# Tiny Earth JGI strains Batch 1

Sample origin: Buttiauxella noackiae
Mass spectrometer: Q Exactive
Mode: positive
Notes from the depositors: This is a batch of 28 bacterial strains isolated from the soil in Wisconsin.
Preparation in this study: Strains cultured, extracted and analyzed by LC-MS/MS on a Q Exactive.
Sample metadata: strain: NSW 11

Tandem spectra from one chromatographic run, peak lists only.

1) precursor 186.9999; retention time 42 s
186.999, 32
185.117, 6
163.030, 6
162.033, 5
161.033, 38
159.000, 13
157.038, 4
145.037, 11
145.019, 5
144.022, 4
143.022, 36
135.959, 6
132.961, 7
125.108, 4
121.019, 6
120.990, 4
120.022, 5
119.022, 37
116.989, 21
115.027, 4
104.995, 97
103.008, 9
102.012, 7
101.011, 56
98.978, 100
83.000, 8
72.083, 4
70.067, 5

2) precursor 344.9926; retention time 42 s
344.992, 10
329.014, 8
299.016, 3
288.998, 2
284.999, 5
284.979, 5
270.008, 6
269.004, 88
262.987, 11
254.988, 4
247.009, 11
228.989, 6
202.974, 3
191.081, 3
188.003, 3
187.000, 71
135.006, 6
128.957, 7
120.990, 8
120.969, 2
105.998, 2
104.995, 100
64.980, 4

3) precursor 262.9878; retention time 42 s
262.987, 3
247.009, 4
187.000, 37
135.006, 3
128.956, 2
120.990, 5
105.998, 2
104.995, 100
84.083, 2

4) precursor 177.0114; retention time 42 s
177.011, 4
175.123, 2
164.956, 2
163.030, 2
162.034, 2
161.033, 18
159.000, 3
145.038, 3
143.022, 2
132.961, 4
121.019, 3
120.990, 4
120.969, 2
120.022, 2
119.022, 20
116.989, 12
110.074, 2
105.998, 2
104.995, 100
101.011, 11
98.978, 34
84.083, 4
70.067, 4

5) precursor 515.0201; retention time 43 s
515.019, 11
433.014, 19
418.998, 2
392.999, 4
351.009, 6
344.992, 7
329.014, 4
299.016, 4
292.966, 2
285.000, 6
284.979, 11
270.008, 7
269.005, 100
262.987, 5
254.989, 6
247.010, 4
228.989, 14
219.088, 4
202.974, 6
191.081, 3
188.003, 3
187.000, 68
135.006, 6
128.957, 8
120.990, 9
120.969, 4
104.995, 59
64.980, 7

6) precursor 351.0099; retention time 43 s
351.009, 6
344.992, 7
329.014, 4
299.016, 3
285.000, 5
284.979, 10
270.008, 7
269.005, 100
262.988, 7
254.989, 5
247.010, 5
228.989, 8
219.088, 4
202.974, 6
191.081, 3
188.003, 3
187.000, 71
135.006, 5
129.105, 2
128.957, 6
120.990, 8
120.969, 4
110.074, 4
104.995, 70
84.083, 3
70.067, 3
64.980, 3

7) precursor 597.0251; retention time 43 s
515.019, 10
433.015, 19
392.999, 6
351.010, 5
344.992, 8
329.014, 5
304.977, 4
299.016, 5
292.966, 4
285.000, 7
284.979, 12
270.008, 7
269.005, 100
262.988, 6
254.989, 7
247.010, 5
228.989, 24
219.088, 7
202.974, 8
191.081, 5
188.003, 3
187.000, 69
135.006, 8
128.957, 14
120.990, 14
120.969, 5
104.995, 60
64.980, 15

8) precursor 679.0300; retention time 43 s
515.020, 8
433.015, 18
392.999, 7
351.010, 6
344.993, 12
329.014, 5
304.977, 7
299.016, 6
288.999, 6
285.000, 7
284.979, 13
270.009, 7
269.005, 100
262.988, 10
254.989, 8
228.989, 30
219.088, 12
202.974, 9
191.081, 8
187.000, 76
148.038, 8
135.006, 15
134.022, 7
128.957, 22
120.990, 22
120.969, 7
104.995, 75
64.980, 26

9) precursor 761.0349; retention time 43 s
515.020, 6
433.015, 15
392.999, 6
344.993, 12
304.977, 10
299.016, 7
288.999, 6
285.000, 8
284.979, 15
270.009, 7
269.005, 100
262.988, 9
254.989, 10
228.989, 28
219.088, 16
202.974, 10
191.081, 10
187.000, 86
148.038, 12
136.965, 8
135.006, 20
134.022, 16
128.957, 32
120.991, 26
120.969, 8
120.006, 6
104.995, 85
64.980, 29

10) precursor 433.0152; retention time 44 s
359.037, 12
354.176, 19
344.993, 12
299.069, 13
285.017, 14
269.005, 55
262.988, 14
253.136, 41
235.125, 78
231.130, 17
228.989, 11
219.088, 11
207.129, 11
203.058, 15
187.000, 50
156.081, 81
135.006, 15
134.022, 14
129.106, 48
128.957, 22
120.990, 26
110.074, 100
104.995, 76
91.060, 33
84.083, 47
73.049, 27
70.068, 67
64.980, 16

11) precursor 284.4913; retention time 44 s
254.166, 6
244.134, 7
235.124, 3
195.117, 17
194.133, 3
156.080, 5
147.080, 2
143.022, 3
136.079, 4
130.089, 3
130.053, 5
129.105, 10
120.084, 4
116.073, 2
110.074, 30
102.094, 3
98.063, 3
95.063, 2
93.047, 5
86.099, 17
84.083, 32
84.047, 16
83.063, 5
74.062, 3
72.083, 21
71.071, 4
70.067, 100
56.052, 7

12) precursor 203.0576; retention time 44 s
195.117, 18
194.133, 5
167.085, 3
162.106, 2
147.080, 2
136.079, 5
136.065, 3
130.089, 2
130.053, 6
129.105, 8
120.084, 4
116.074, 4
110.074, 23
102.094, 14
93.047, 3
86.099, 26
84.083, 30
84.047, 15
83.063, 4
74.062, 3
72.083, 33
71.071, 4
70.067, 100
69.072, 2
62.062, 2
60.047, 2
56.052, 11
55.056, 2

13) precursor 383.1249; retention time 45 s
120.084, 2
110.074, 4
94.068, 3
93.047, 8
91.057, 15
85.087, 2
84.083, 37
84.047, 22
83.063, 7
82.068, 2
77.041, 3
72.083, 6
71.071, 5
70.067, 100
68.052, 8
56.052, 9
55.056, 2

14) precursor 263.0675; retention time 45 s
235.124, 5
195.117, 21
194.133, 4
162.106, 4
136.065, 5
130.053, 3
120.084, 3
110.074, 17
98.063, 5
95.063, 2
93.047, 11
91.057, 4
86.099, 5
84.083, 32
84.047, 16
83.063, 10
72.083, 17
71.071, 5
70.067, 100
68.052, 3
56.052, 8
55.056, 4

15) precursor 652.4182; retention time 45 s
428.224, 8
331.169, 4
261.130, 4
254.167, 5
245.138, 11
244.170, 6
244.135, 100
233.134, 6
230.119, 5
227.108, 7
226.124, 10
213.165, 6
211.149, 4
197.133, 10
183.154, 6
169.138, 14
147.080, 20
136.079, 7
129.106, 11
120.084, 9
115.090, 5
110.074, 9
101.074, 5
86.099, 13
84.083, 7
72.083, 11
71.071, 4
70.068, 85

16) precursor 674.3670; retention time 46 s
440.260, 3
428.223, 6
254.167, 4
245.138, 7
244.135, 67
233.134, 3
227.108, 5
226.124, 5
213.165, 4
197.133, 7
185.169, 4
183.153, 3
169.137, 12
147.080, 21
136.079, 6
130.053, 4
129.105, 8
120.084, 8
115.089, 4
110.074, 8
104.056, 3
101.074, 5
86.099, 12
84.083, 7
84.047, 5
72.083, 12
71.071, 4
70.067, 100

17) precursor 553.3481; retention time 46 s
440.260, 4
428.223, 7
245.137, 9
245.118, 6
244.170, 7
244.135, 79
233.134, 4
230.119, 6
229.160, 7
227.108, 5
226.124, 6
217.138, 4
211.149, 7
197.133, 8
183.153, 8
169.137, 10
147.080, 17
136.079, 8
129.105, 11
120.084, 9
116.074, 4
110.074, 9
101.074, 4
86.099, 16
84.083, 10
72.083, 13
71.071, 4
70.067, 100

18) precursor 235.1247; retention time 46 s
235.124, 74
230.119, 10
229.160, 13
227.108, 7
226.160, 8
213.165, 12
211.149, 7
209.133, 8
202.185, 18
197.133, 7
195.118, 38
194.133, 8
185.169, 24
169.138, 7
147.080, 15
143.121, 8
136.079, 10
136.065, 13
129.105, 15
116.074, 14
110.074, 31
104.056, 12
102.094, 15
86.099, 47
84.083, 14
84.047, 9
72.083, 40
70.067, 100

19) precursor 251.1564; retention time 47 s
251.156, 17
245.137, 7
244.171, 13
244.135, 62
236.128, 8
235.124, 68
230.119, 10
229.160, 14
226.160, 7
213.165, 9
209.133, 8
195.117, 41
194.133, 8
185.169, 21
169.137, 7
147.080, 14
143.121, 8
136.079, 11
136.065, 13
129.105, 14
116.074, 14
110.074, 36
104.056, 11
86.099, 45
84.083, 14
84.047, 9
72.083, 36
70.067, 100

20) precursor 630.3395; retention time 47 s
428.223, 6
245.137, 6
245.118, 6
244.170, 4
244.134, 56
230.118, 7
229.160, 11
227.108, 4
226.124, 7
213.164, 3
211.149, 5
197.133, 6
183.153, 7
169.137, 9
147.080, 15
136.079, 7
129.105, 9
120.084, 9
115.089, 4
110.074, 8
104.056, 6
101.074, 5
86.099, 15
84.083, 8
84.047, 5
72.083, 12
71.071, 4
70.067, 100

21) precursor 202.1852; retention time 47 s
202.184, 38
195.117, 44
194.133, 10
188.075, 43
185.169, 22
169.101, 10
166.065, 8
147.079, 10
147.066, 6
146.063, 73
144.084, 14
143.121, 9
136.079, 13
136.065, 15
129.105, 10
120.084, 10
118.068, 11
116.073, 14
110.074, 29
104.055, 9
102.094, 21
98.978, 23
86.099, 45
84.083, 12
84.047, 9
72.083, 37
70.067, 100
62.062, 7

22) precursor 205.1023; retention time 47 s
202.185, 37
197.133, 6
195.117, 51
194.133, 11
188.075, 38
185.169, 22
166.065, 9
147.080, 11
147.067, 7
146.063, 69
144.084, 13
143.121, 9
136.079, 15
136.065, 13
129.105, 12
120.084, 5
118.068, 12
116.073, 14
110.074, 32
104.055, 9
102.094, 22
98.978, 16
86.099, 46
84.083, 14
84.047, 9
72.083, 37
70.067, 100
62.062, 7

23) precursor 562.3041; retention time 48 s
428.223, 4
245.137, 6
245.118, 6
244.170, 6
244.134, 51
230.119, 5
229.160, 19
227.108, 4
226.124, 5
217.138, 4
211.149, 6
197.133, 6
183.153, 8
169.137, 8
147.080, 12
136.079, 8
129.105, 9
120.084, 8
116.073, 3
110.074, 8
104.056, 7
101.074, 3
86.099, 16
84.083, 9
84.047, 4
72.083, 12
71.071, 4
70.067, 100

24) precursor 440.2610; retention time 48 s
428.223, 5
245.137, 7
245.119, 7
244.170, 6
244.134, 67
230.119, 8
229.160, 25
227.108, 5
226.124, 4
217.123, 4
211.149, 7
197.133, 7
183.153, 7
169.137, 9
147.080, 14
136.079, 13
129.105, 14
120.084, 8
116.073, 6
110.074, 14
104.056, 6
101.074, 5
86.099, 23
84.083, 15
84.047, 7
72.083, 17
71.071, 4
70.067, 100

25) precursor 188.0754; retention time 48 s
188.074, 49
185.169, 24
181.101, 6
169.101, 12
166.065, 11
159.000, 6
147.079, 11
147.066, 6
146.063, 64
144.084, 11
143.121, 12
136.079, 16
136.065, 13
132.961, 7
129.105, 12
120.083, 24
118.068, 8
116.073, 15
110.074, 30
104.055, 13
102.094, 23
98.978, 41
86.099, 47
84.083, 14
84.047, 9
72.083, 35
70.067, 100
62.062, 7

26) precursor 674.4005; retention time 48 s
428.223, 5
254.167, 4
245.137, 6
245.119, 4
244.170, 4
244.135, 59
227.108, 5
226.124, 6
217.138, 3
213.165, 4
197.133, 7
183.153, 5
169.137, 10
147.080, 18
136.079, 6
130.053, 4
129.105, 9
120.084, 9
115.089, 4
110.074, 8
104.056, 3
101.074, 5
86.099, 13
84.083, 7
84.047, 5
72.083, 12
71.071, 4
70.067, 100

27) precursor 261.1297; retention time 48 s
261.128, 6
255.170, 6
254.166, 56
251.155, 27
244.170, 6
244.134, 30
236.127, 7
235.123, 61
229.159, 10
209.133, 7
195.117, 55
194.133, 10
185.169, 10
166.065, 10
147.079, 9
143.121, 6
136.078, 14
136.065, 9
129.105, 11
116.073, 8
110.074, 59
104.055, 7
102.094, 6
86.099, 36
84.083, 15
84.047, 8
72.083, 29
70.067, 100

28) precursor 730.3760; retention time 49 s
428.222, 5
254.166, 4
245.137, 5
245.118, 3
244.170, 4
244.134, 48
230.118, 3
227.108, 4
226.123, 6
213.164, 4
197.133, 5
185.169, 4
183.153, 4
169.137, 10
147.080, 16
136.079, 5
130.053, 4
129.105, 7
120.084, 9
115.089, 4
110.074, 8
101.074, 5
86.099, 15
84.083, 7
84.047, 5
72.083, 13
71.071, 4
70.067, 100

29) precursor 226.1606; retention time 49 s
226.159, 5
209.133, 7
202.184, 15
195.117, 36
194.133, 8
188.075, 12
185.169, 11
178.138, 5
166.065, 10
147.079, 8
146.063, 22
143.121, 8
136.079, 14
136.065, 9
129.105, 10
120.083, 5
118.068, 7
116.073, 9
110.074, 41
104.055, 7
102.094, 17
98.978, 7
86.099, 38
84.083, 15
84.047, 10
72.083, 32
70.067, 100
56.051, 7

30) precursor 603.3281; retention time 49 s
428.222, 4
245.137, 5
245.118, 4
244.134, 47
230.118, 4
229.159, 9
227.107, 4
226.123, 5
211.149, 4
197.133, 5
183.153, 6
169.137, 8
147.080, 14
136.079, 7
129.105, 9
120.084, 8
116.073, 3
115.089, 4
110.074, 8
104.055, 5
101.073, 4
86.099, 15
84.083, 10
84.047, 5
72.083, 13
71.071, 4
70.067, 100
56.051, 3

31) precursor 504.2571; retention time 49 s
428.222, 4
245.137, 6
245.118, 4
244.170, 5
244.134, 53
230.118, 5
229.159, 13
226.123, 4
211.149, 5
197.133, 6
183.153, 6
169.137, 7
147.080, 14
136.079, 8
130.053, 3
129.105, 13
120.084, 8
116.073, 5
115.089, 4
110.074, 12
104.055, 5
101.073, 4
86.099, 18
84.083, 12
84.047, 6
72.083, 14
71.071, 4
70.067, 100

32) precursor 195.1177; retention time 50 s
195.117, 26
188.075, 32
185.169, 17
169.101, 6
166.065, 8
159.000, 6
147.080, 8
146.063, 51
144.084, 9
143.121, 12
136.079, 14
136.065, 9
132.961, 9
130.053, 6
129.105, 10
120.084, 19
118.068, 8
116.073, 11
110.074, 27
104.055, 6
102.094, 14
98.978, 41
86.099, 43
84.083, 14
84.047, 12
72.083, 37
70.067, 100
56.051, 7

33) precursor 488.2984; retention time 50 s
245.137, 6
245.118, 5
244.169, 5
244.134, 57
233.133, 3
230.118, 5
229.159, 13
227.107, 4
226.123, 4
211.148, 5
197.133, 6
183.153, 6
169.137, 7
147.079, 14
136.079, 7
129.105, 12
120.083, 7
116.073, 5
115.089, 3
110.074, 13
104.055, 5
101.073, 4
86.099, 20
84.083, 12
84.047, 6
72.083, 15
71.071, 5
70.067, 100

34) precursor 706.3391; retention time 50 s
428.223, 5
245.137, 5
245.118, 3
244.170, 4
244.134, 48
227.108, 4
226.123, 6
217.138, 4
213.164, 3
197.133, 4
185.169, 3
183.153, 4
169.137, 8
147.080, 17
136.079, 4
130.053, 4
129.105, 9
120.084, 10
115.089, 4
110.074, 9
104.055, 4
101.074, 5
86.099, 14
84.083, 8
84.047, 6
72.083, 11
71.071, 4
70.067, 100

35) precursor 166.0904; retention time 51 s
160.079, 4
159.000, 12
149.027, 5
147.080, 4
147.067, 4
146.063, 41
144.084, 8
143.121, 6
143.022, 5
136.079, 10
136.065, 8
132.961, 11
130.053, 4
129.105, 6
120.084, 24
118.068, 7
116.074, 6
114.951, 5
110.074, 13
102.094, 7
101.011, 6
98.978, 100
86.099, 32
84.083, 11
84.047, 10
72.083, 31
70.067, 77
56.052, 8

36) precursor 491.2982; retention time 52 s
428.222, 4
245.137, 5
245.118, 5
244.170, 5
244.134, 53
230.118, 5
229.159, 14
227.108, 4
226.123, 3
211.149, 5
197.133, 5
183.153, 6
169.137, 6
147.080, 13
136.079, 8
129.105, 13
120.084, 7
116.073, 5
115.089, 4
110.074, 13
104.055, 5
101.074, 4
86.099, 19
84.083, 12
84.047, 6
72.083, 15
71.071, 4
70.067, 100

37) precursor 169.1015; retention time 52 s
169.101, 8
160.079, 3
159.000, 10
149.027, 4
147.067, 3
146.063, 33
144.084, 7
143.121, 4
143.022, 4
136.079, 8
136.065, 5
132.961, 9
130.053, 3
129.105, 4
120.084, 18
118.068, 6
116.074, 4
114.951, 4
110.074, 10
102.094, 6
101.011, 6
98.978, 100
86.099, 24
84.083, 8
84.047, 8
72.083, 24
70.067, 62
56.052, 6

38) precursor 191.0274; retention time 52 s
188.074, 25
185.168, 4
173.964, 4
169.101, 7
159.000, 6
147.079, 3
146.063, 40
144.084, 7
143.121, 4
136.078, 10
136.065, 6
132.961, 9
129.105, 4
120.083, 15
118.068, 7
116.073, 5
114.950, 3
110.074, 18
102.094, 9
101.011, 5
98.978, 81
86.099, 38
84.083, 13
84.047, 11
72.083, 34
71.071, 4
70.067, 100
56.051, 8

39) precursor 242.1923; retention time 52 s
235.124, 44
229.159, 7
223.160, 5
209.133, 5
195.117, 31
194.133, 6
188.075, 7
185.169, 8
178.138, 7
166.065, 9
147.080, 8
146.063, 7
143.121, 8
136.079, 21
136.065, 10
130.053, 5
129.105, 10
120.084, 5
116.073, 8
110.074, 48
104.055, 5
102.094, 10
86.099, 35
84.083, 15
84.047, 9
72.083, 28
70.067, 100
56.051, 6

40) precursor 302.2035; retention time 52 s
261.128, 8
244.170, 5
244.134, 27
230.118, 3
229.159, 10
185.169, 6
183.153, 3
169.137, 5
147.079, 8
143.121, 5
136.079, 23
136.065, 7
130.053, 4
129.105, 11
120.083, 6
116.073, 7
110.074, 12
107.052, 7
104.055, 6
102.094, 5
98.063, 5
86.099, 28
84.083, 15
84.047, 9
72.083, 28
71.071, 4
70.067, 100
56.051, 6

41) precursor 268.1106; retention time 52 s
261.128, 10
254.166, 26
251.155, 34
244.134, 22
235.123, 35
229.159, 7
223.160, 5
195.117, 31
194.133, 5
185.169, 6
178.138, 8
166.065, 10
147.079, 7
143.121, 6
136.079, 22
136.065, 8
129.105, 10
120.084, 6
116.073, 7
110.074, 61
107.052, 5
102.094, 6
86.099, 33
84.083, 15
84.047, 9
72.083, 24
70.067, 100
56.051, 5

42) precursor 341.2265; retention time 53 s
245.136, 4
244.170, 7
244.134, 38
230.118, 5
229.160, 14
197.133, 4
185.169, 5
183.153, 4
169.137, 6
167.085, 4
147.080, 10
143.121, 4
136.079, 10
130.053, 4
129.105, 15
120.084, 7
116.073, 7
110.074, 14
104.056, 8
102.094, 7
101.074, 4
86.099, 30
84.083, 17
84.047, 10
72.083, 28
71.071, 4
70.067, 100
56.051, 7

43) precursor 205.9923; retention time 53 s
202.184, 14
195.117, 20
188.074, 34
185.169, 9
166.065, 7
159.000, 9
147.079, 6
147.066, 6
146.063, 67
144.084, 13
143.121, 7
136.079, 22
136.065, 10
132.961, 16
129.105, 8
120.084, 5
118.068, 14
116.073, 8
110.074, 26
104.055, 5
102.094, 13
98.978, 57
86.099, 34
84.083, 13
84.047, 9
72.083, 27
70.067, 100
56.051, 6

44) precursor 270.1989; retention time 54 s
261.129, 14
254.166, 32
251.155, 21
244.170, 6
244.134, 25
235.124, 34
229.159, 8
195.117, 35
194.133, 6
185.169, 6
166.065, 7
147.080, 7
143.121, 6
136.079, 26
136.065, 8
129.105, 10
120.084, 6
116.073, 7
110.074, 43
107.052, 7
104.055, 6
102.094, 7
98.063, 6
86.099, 30
84.083, 14
84.047, 8
72.083, 23
70.067, 100

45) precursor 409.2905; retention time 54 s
245.137, 7
245.119, 6
244.171, 8
244.135, 66
230.119, 7
229.160, 21
227.108, 5
217.123, 4
211.149, 5
197.133, 6
183.154, 6
169.138, 7
167.086, 5
147.080, 12
136.079, 13
129.105, 17
120.084, 8
116.074, 7
115.090, 4
110.074, 14
104.056, 6
101.074, 5
86.099, 24
84.083, 17
84.047, 9
72.083, 18
70.067, 100
56.052, 4

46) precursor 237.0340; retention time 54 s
235.124, 72
229.159, 9
211.149, 6
209.133, 7
202.184, 18
195.117, 35
194.133, 7
188.075, 8
185.169, 9
166.065, 9
147.080, 8
146.063, 9
143.121, 8
136.079, 27
136.065, 9
129.105, 10
120.084, 6
116.073, 10
110.074, 38
107.052, 6
104.055, 7
102.094, 18
98.978, 8
86.099, 35
84.083, 13
84.047, 8
72.083, 25
70.067, 100

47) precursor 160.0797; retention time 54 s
149.027, 3
146.063, 15
144.084, 3
143.121, 2
136.079, 4
136.065, 2
132.961, 9
120.084, 12
118.068, 2
116.989, 13
116.073, 2
110.074, 3
102.971, 2
102.094, 3
101.011, 5
99.981, 2
98.978, 100
86.099, 9
84.083, 3
84.047, 3
72.083, 6
70.067, 22

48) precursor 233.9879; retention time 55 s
229.160, 8
211.149, 6
209.133, 8
202.185, 13
195.117, 38
194.133, 8
188.075, 10
185.169, 9
166.065, 10
147.080, 8
146.063, 11
143.121, 8
136.079, 29
136.065, 9
132.961, 6
129.105, 10
120.084, 6
116.073, 9
110.074, 36
107.052, 6
104.056, 8
102.094, 16
98.978, 12
86.099, 34
84.083, 13
84.047, 8
72.083, 24
70.067, 100

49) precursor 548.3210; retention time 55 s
428.224, 7
245.138, 7
245.119, 5
244.171, 8
244.135, 63
233.134, 5
230.119, 6
229.160, 16
227.108, 5
226.124, 6
217.139, 5
217.123, 4
211.149, 6
197.133, 6
183.154, 7
169.138, 7
147.080, 13
136.079, 8
129.106, 12
120.084, 8
110.074, 8
104.056, 5
86.099, 17
84.083, 10
84.047, 5
72.083, 13
71.071, 4
70.068, 100

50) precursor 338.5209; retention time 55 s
245.137, 6
244.171, 11
244.135, 51
230.119, 7
229.160, 19
197.133, 5
185.169, 6
183.154, 5
169.138, 6
167.086, 5
147.116, 5
147.080, 12
143.121, 5
136.079, 12
130.053, 5
129.105, 17
120.084, 7
116.074, 9
115.090, 5
110.074, 14
104.056, 9
102.094, 7
86.099, 31
84.083, 18
84.047, 10
72.083, 29
70.067, 100
56.052, 6

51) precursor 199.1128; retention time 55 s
195.117, 17
191.976, 5
188.075, 35
169.101, 11
163.022, 8
159.000, 8
150.972, 7
149.027, 6
147.067, 6
146.063, 61
144.084, 11
143.121, 7
136.079, 18
136.065, 7
132.961, 19
129.105, 7
120.084, 20
118.068, 10
116.989, 30
116.073, 7
110.074, 17
102.094, 12
98.978, 100
86.099, 25
84.083, 10
84.047, 6
72.083, 18
70.067, 81
